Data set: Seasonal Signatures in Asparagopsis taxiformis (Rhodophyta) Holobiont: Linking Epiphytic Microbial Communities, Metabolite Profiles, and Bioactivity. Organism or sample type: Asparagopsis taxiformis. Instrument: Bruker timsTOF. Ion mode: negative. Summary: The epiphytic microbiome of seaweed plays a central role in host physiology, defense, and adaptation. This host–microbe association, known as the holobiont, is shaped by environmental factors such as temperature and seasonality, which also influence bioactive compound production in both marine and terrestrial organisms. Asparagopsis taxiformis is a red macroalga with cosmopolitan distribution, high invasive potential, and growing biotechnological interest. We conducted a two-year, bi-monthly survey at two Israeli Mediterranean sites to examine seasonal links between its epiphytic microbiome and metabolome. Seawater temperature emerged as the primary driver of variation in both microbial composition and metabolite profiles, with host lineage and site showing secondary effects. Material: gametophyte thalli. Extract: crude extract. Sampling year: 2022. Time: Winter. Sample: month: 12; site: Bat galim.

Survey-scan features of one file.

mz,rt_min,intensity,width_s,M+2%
364.8760,12.21,2.0e3,46,-
244.8751,12.21,1.9e3,31,-
734.7361,12.21,1.7e3,25,-
351.8910,12.21,1.5e3,22,-
690.7604,12.21,1.4e3,15,-
348.3887,12.21,1.2e3,11,-
450.8420,12.21,1.2e3,6,-
166.9575,12.22,2.2e3,47,-
373.8856,12.22,2.2e3,33,-
526.8297,12.22,1.5e3,16,-
743.7433,12.22,1.2e3,9,-
416.8996,12.24,2.9e3,44,-
588.7959,12.24,1.6e3,16,-
178.9631,12.24,1.5e3,30,-
246.9428,12.26,2.3e3,42,-
482.8716,12.26,2.1e3,30,-
176.8955,12.26,1.9e3,51,-
596.7852,12.26,1.9e3,30,-
694.7607,12.26,1.7e3,18,-
523.8218,12.26,1.3e3,13,-
160.9496,12.28,1.8e3,29,-
654.7851,12.28,1.8e3,13,-
348.8887,12.28,1.6e3,27,-
449.8443,12.28,1.6e3,23,-
314.9013,12.28,1.4e3,12,-
608.7902,12.28,1.1e3,6,-
434.8546,12.29,3.6e3,50,-
376.9071,12.29,3.6e3,41,-
310.9354,12.29,2.9e3,45,-
474.8482,12.29,1.9e3,33,-
184.9681,12.29,1.5e3,20,-
482.8301,12.29,1.3e3,11,-
556.8003,12.31,1.5e3,40,-
715.7551,12.31,1.3e3,16,-
270.9428,12.33,2.6e3,45,-
396.8622,12.33,2.1e3,28,-
555.8094,12.33,1.6e3,16,-
376.8671,12.33,1.6e3,21,-
609.7896,12.33,1.3e3,19,-
478.8305,12.33,1.2e3,6,-
335.9003,12.34,2.2e3,24,-
470.8408,12.34,1.9e3,34,-
670.7579,12.34,1.7e3,34,-
402.8693,12.34,1.5e3,34,-
331.8944,12.34,1.5e3,23,-
116.9602,12.34,1.2e3,11,-
140.9783,12.36,3.8e3,51,-
142.9963,12.36,2.1e3,89,-
576.8060,12.36,1.4e3,22,-
436.8430,12.38,2.7e3,45,-
134.9731,12.40,2.1e3,57,-
397.8608,12.43,1.5e3,22,-
195.9060,12.45,2.8e3,57,-
450.8379,12.45,1.5e3,15,-
425.8486,12.46,1.7e3,36,-
291.8961,12.46,1.2e3,10,-
638.7718,12.48,1.4e3,14,-
476.8371,12.50,1.6e3,29,-
370.8730,12.52,2.8e3,40,-
564.7921,12.52,2.1e3,27,-
330.8798,12.53,1.9e3,48,-
500.8160,12.53,1.8e3,36,-
304.9014,12.57,1.6e3,32,-
446.8402,12.57,1.5e3,26,-
344.8780,12.58,1.6e3,17,-
255.2328,12.60,1.4e3,20,-
450.8385,12.64,1.3e3,7,-
272.8837,12.67,2.3e3,67,-
224.9162,12.69,2.4e3,78,-
154.9475,12.72,1.6e3,37,-
452.8165,12.76,1.3e3,13,-
134.9732,12.76,1.2e3,13,-
264.9088,12.89,2.9e3,77,-
176.9360,12.94,1.7e3,38,-
246.9302,12.94,1.5e3,17,-
260.8927,12.96,1.8e3,48,-
452.8112,12.96,1.2e3,6,-
158.9442,13.01,1.7e3,33,-
172.9582,13.01,1.2e3,14,-
201.0258,13.17,1.9e3,46,-
255.2334,13.17,1.4e3,24,-
154.9477,13.17,1.3e3,14,-
310.9354,13.18,1.1e3,16,-
217.0036,13.25,2.9e3,54,-
330.8792,13.39,1.5e3,28,-
436.8422,13.42,1.4e3,25,-
346.8474,13.48,1.2e3,13,-
142.9965,13.49,1.6e3,5,-
306.8978,13.49,1.4e3,30,-
195.9065,13.49,1.3e3,12,-
352.8941,13.49,1.0e3,4,-
288.8875,13.51,2.2e3,64,-
262.9080,13.51,1.4e3,9,-
470.8347,13.53,1.1e3,8,-
344.8784,13.54,1.8e3,21,-
328.8805,13.56,4.3e3,50,-
364.8743,13.56,2.2e3,30,-
417.8574,13.56,1.8e3,16,-
397.8602,13.58,1.8e3,11,-
434.8463,13.60,2.6e3,42,-
